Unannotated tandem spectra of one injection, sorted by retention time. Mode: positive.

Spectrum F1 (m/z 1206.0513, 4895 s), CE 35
major [30-100%]: m/z 1187.913	1007.975
moderate [10-30%]: m/z 537.728	868.012	547.002

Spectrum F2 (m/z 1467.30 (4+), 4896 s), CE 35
major [30-100%]: m/z 1988.731	1924.120	1952.795
moderate [10-30%]: m/z 1944.920	1874.407	1984.886	1938.639	1958.796	1933.986	1856.166	1944.319	1965.376	1709.201
minor [0-10%]: m/z 1995.447	1962.700	1968.671	1963.672	1991.404	1927.661	1980.388	1925.359	1879.686

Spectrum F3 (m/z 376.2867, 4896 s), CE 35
major [30-100%]: m/z 341.162	359.050	358.184	327.236
moderate [10-30%]: m/z 290.269	368.287	345.122	352.281	346.330	315.871
minor [0-10%]: m/z 214.960	211.032	364.175	199.166	235.146	243.307	333.251	196.908	298.332	330.251	167.069	255.040

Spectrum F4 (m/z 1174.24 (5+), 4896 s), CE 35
major [30-100%]: m/z 1155.768	1407.534	1989.891	1126.217	1307.683
moderate [10-30%]: m/z 1279.708	1945.845	1819.990	1979.472	1983.795	1354.383	1151.979	1957.206
minor [0-10%]: m/z 1251.088	966.720	1106.264	1468.436	1275.044	1403.206	1995.932	1958.555	999.581

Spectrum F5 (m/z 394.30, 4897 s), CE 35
major [30-100%]: m/z 376.672	341.196	385.136	375.905	358.286
moderate [10-30%]: m/z 304.226	266.755	348.390	359.130	334.186	274.227	294.151	349.940	226.987	163.198	271.114	223.951	323.102	188.893
minor [0-10%]: m/z 147.013	228.860	336.211

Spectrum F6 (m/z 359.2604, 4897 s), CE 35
major [30-100%]: m/z 265.188	251.291
moderate [10-30%]: m/z 247.147	239.229	233.162	323.181	105.998	152.140	147.182	134.975	299.274	275.171
minor [0-10%]: m/z 123.033	197.007	309.145	269.184	222.986	342.289	177.191	102.039	269.998	317.385

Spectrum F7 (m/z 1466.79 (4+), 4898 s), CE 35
major [30-100%]: m/z 1991.898	1991.124	1883.878	1972.332	1945.581
moderate [10-30%]: m/z 1962.859	1947.950	1861.038	1946.955	1907.760	1998.712	1932.072	1875.266	1978.503	1935.932	1928.742	1941.122	1986.291	1981.379
minor [0-10%]: m/z 1990.193	1993.324	1938.543

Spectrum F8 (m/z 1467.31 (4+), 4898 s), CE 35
major [30-100%]: m/z 1985.477
moderate [10-30%]: m/z 1971.803	1990.602	1834.073	1974.963	1988.035	1927.083
minor [0-10%]: m/z 1957.280	1956.074	1998.028	1970.279	1113.363	1929.406	1991.407	1978.305	1934.576	1945.064	1952.069	1975.716	1811.559	1963.209	1933.295

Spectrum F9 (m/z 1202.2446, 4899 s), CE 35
major [30-100%]: m/z 1184.284	1155.184
moderate [10-30%]: m/z 775.092	1156.028
minor [0-10%]: m/z 1003.060	936.139

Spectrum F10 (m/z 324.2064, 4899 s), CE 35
major [30-100%]: m/z 268.155
minor [0-10%]: m/z 212.176	306.256

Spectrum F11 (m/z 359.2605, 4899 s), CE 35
major [30-100%]: m/z 341.308
moderate [10-30%]: m/z 251.172
minor [0-10%]: m/z 342.125	247.137	323.094	269.104	332.227	187.233	151.094	219.134	271.224	123.148	231.269

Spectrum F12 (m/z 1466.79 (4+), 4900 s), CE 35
major [30-100%]: m/z 1891.534	1983.369	1942.642	1992.988	1980.883	1796.168	1985.683
moderate [10-30%]: m/z 1963.281	1997.313	1974.094	1992.338	1970.102	1978.334	1870.208	1967.834	1850.613
minor [0-10%]: m/z 1931.962	1982.020	1938.828	1896.566	1947.608	1926.135

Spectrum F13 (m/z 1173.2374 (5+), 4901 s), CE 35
major [30-100%]: m/z 1975.256	1976.022	1930.208	1993.674
moderate [10-30%]: m/z 1985.977	1407.278	1945.594	1973.383	1876.675
minor [0-10%]: m/z 1155.653	1948.992	1882.690	1937.538	1976.944	1851.718	1974.614	1959.979	1407.960	1923.506	988.435	1275.145	1345.910

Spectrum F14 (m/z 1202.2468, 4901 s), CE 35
major [30-100%]: m/z 1184.346
moderate [10-30%]: m/z 1154.837	1178.453	1057.033	1002.268	630.774

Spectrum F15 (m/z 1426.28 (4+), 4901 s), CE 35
major [30-100%]: m/z 1988.794	1987.956	1971.141	1984.816
moderate [10-30%]: m/z 1934.742	1985.626	1897.859	1995.219	1989.703	1966.487
minor [0-10%]: m/z 1951.457	1967.101	1906.882	1953.200	1958.783	1917.084	1964.689	1957.100	1994.193	1827.277	1979.267	1980.458

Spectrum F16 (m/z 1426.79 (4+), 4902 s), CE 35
major [30-100%]: m/z 1862.310	1927.830	1955.491	1964.770	1979.541	1966.898
moderate [10-30%]: m/z 1987.773	1935.936	1940.195	1948.950	1915.059	1997.599	1993.675	1803.194
minor [0-10%]: m/z 1962.786	1969.324	1859.382	1850.343	1798.797	761.374	1970.043	1990.551

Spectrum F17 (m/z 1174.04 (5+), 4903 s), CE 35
major [30-100%]: m/z 1988.770	1980.469
moderate [10-30%]: m/z 1962.308	1964.532
minor [0-10%]: m/z 1407.528	1155.848	1968.484	1862.619	1919.038	1122.437	1934.741	1953.170	1852.897	1994.600	1936.230	1967.124	1307.821	1969.184	1336.671	1402.922	1886.743	1125.755

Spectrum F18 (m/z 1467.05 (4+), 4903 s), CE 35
major [30-100%]: m/z 1846.828	1969.627	1941.450	1991.437	1980.881	1926.776	1920.523	1995.621	1986.397	1976.903	1913.876
moderate [10-30%]: m/z 1917.044	1984.293	1967.725	1992.991	1959.983	1994.849	1996.935	1966.129	1952.345	1993.760	1999.642

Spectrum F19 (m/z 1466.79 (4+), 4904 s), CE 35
major [30-100%]: m/z 1997.943	1918.066	1987.330	1975.896	1982.249	1985.255	1843.838	1992.130	1922.024	1998.872
moderate [10-30%]: m/z 1989.504	1931.745	1960.319	1832.129	1944.584	1967.946	1999.990	1968.871	1886.779	1971.294	1966.062	1825.179

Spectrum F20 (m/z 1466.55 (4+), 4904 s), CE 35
major [30-100%]: m/z 1986.946	1889.439	1997.872	1942.036
moderate [10-30%]: m/z 1913.159	1979.646	1918.613	1934.918	1903.301	1993.383	1903.936	1765.318	1970.247	1927.086	1937.147	1926.223	1911.197	1891.609
minor [0-10%]: m/z 1996.489	1971.712	1983.795	1422.158

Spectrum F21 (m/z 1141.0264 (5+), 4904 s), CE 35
major [30-100%]: m/z 1942.450	1932.190	1996.540
moderate [10-30%]: m/z 1918.366	1980.483	1987.337	1366.929	1973.850
minor [0-10%]: m/z 1267.198	1971.157	1123.007	1313.580	1990.724	1965.927	1238.855	1904.058	1150.695	1957.120	1947.900	1984.632	1051.254	1991.807

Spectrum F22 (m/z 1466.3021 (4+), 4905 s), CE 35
major [30-100%]: m/z 1947.682	1999.044	1898.320	1991.961
moderate [10-30%]: m/z 1796.613	1989.061	1992.885	1945.797	1976.560	1983.077	1886.211	1926.691
minor [0-10%]: m/z 1814.278	1932.999	1795.439	1997.866	1911.547	1909.729	1810.603	1448.767	1682.099	1914.481

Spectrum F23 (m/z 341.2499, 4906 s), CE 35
major [30-100%]: m/z 323.262
minor [0-10%]: m/z 247.212	305.257	245.267	161.105	189.051	210.927	162.995	175.062	146.927	143.142	135.058

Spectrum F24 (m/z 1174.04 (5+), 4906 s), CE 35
major [30-100%]: m/z 1998.274	1996.018	1956.104	1908.027	1407.455	1155.362	1934.949
moderate [10-30%]: m/z 1307.694	1279.562	1943.402	1991.735	1925.275	1250.855	1126.274	1981.217	1156.079	1948.060	1951.034	1679.870
minor [0-10%]: m/z 1960.535	1223.053	1354.573

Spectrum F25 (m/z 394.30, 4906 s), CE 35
major [30-100%]: m/z 341.243	376.009
moderate [10-30%]: m/z 345.260	363.900	222.159	338.041	304.258	385.345	368.258	349.123	271.172	262.188	366.158	374.754	279.961
minor [0-10%]: m/z 150.132	362.916	148.950	380.197	301.040	358.942	264.296

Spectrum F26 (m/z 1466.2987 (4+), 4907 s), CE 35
major [30-100%]: m/z 1898.114	1989.893	1987.260	1922.468	1949.268	1921.442	1971.020	1927.582	1944.502
moderate [10-30%]: m/z 1943.516	1961.698	1915.900	1920.519	1999.579	1994.542	1978.001	1997.980	1982.446	1972.928	1859.031	1992.396	1976.251

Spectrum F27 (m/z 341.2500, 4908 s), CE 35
major [30-100%]: m/z 323.275
minor [0-10%]: m/z 247.307	121.043	135.149	305.315	175.138	217.067	299.114	245.309	161.028	162.946

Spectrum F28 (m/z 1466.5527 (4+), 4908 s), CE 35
major [30-100%]: m/z 1958.638	1996.324	1974.440
moderate [10-30%]: m/z 1866.528	1978.226	1906.461	1948.922	1967.277	1955.390	1943.179	1857.725	1999.976
minor [0-10%]: m/z 1985.054	1965.064	1921.286	1940.562	1953.218	1918.687	1980.401	1964.409	1792.843	1945.345

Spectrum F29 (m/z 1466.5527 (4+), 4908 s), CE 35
major [30-100%]: m/z 1924.606	1987.130	1923.430
moderate [10-30%]: m/z 1979.428	1966.007	1920.811	1974.548	1966.831	1978.508	1985.573	1956.675	1930.615	1991.075
minor [0-10%]: m/z 1998.373	1990.259	1991.729	1996.495	1980.421	1983.670	1946.687	1850.369	1995.148

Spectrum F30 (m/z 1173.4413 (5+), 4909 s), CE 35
major [30-100%]: m/z 1976.009	1922.728	1991.967	1984.738
moderate [10-30%]: m/z 1937.278	1940.411	1969.075	1931.126	1906.009	1980.009	1930.237
minor [0-10%]: m/z 1961.536	1954.109	1919.166	1867.419	1942.807	1982.962	1993.469	1965.488	1953.099	1999.502	1948.022

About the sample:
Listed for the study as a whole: food metagenome, blank sample
Instrument: LTQ-FT (Thermo Fisher Scientific)
Run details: organism: food metagenome; food: Honey
Title: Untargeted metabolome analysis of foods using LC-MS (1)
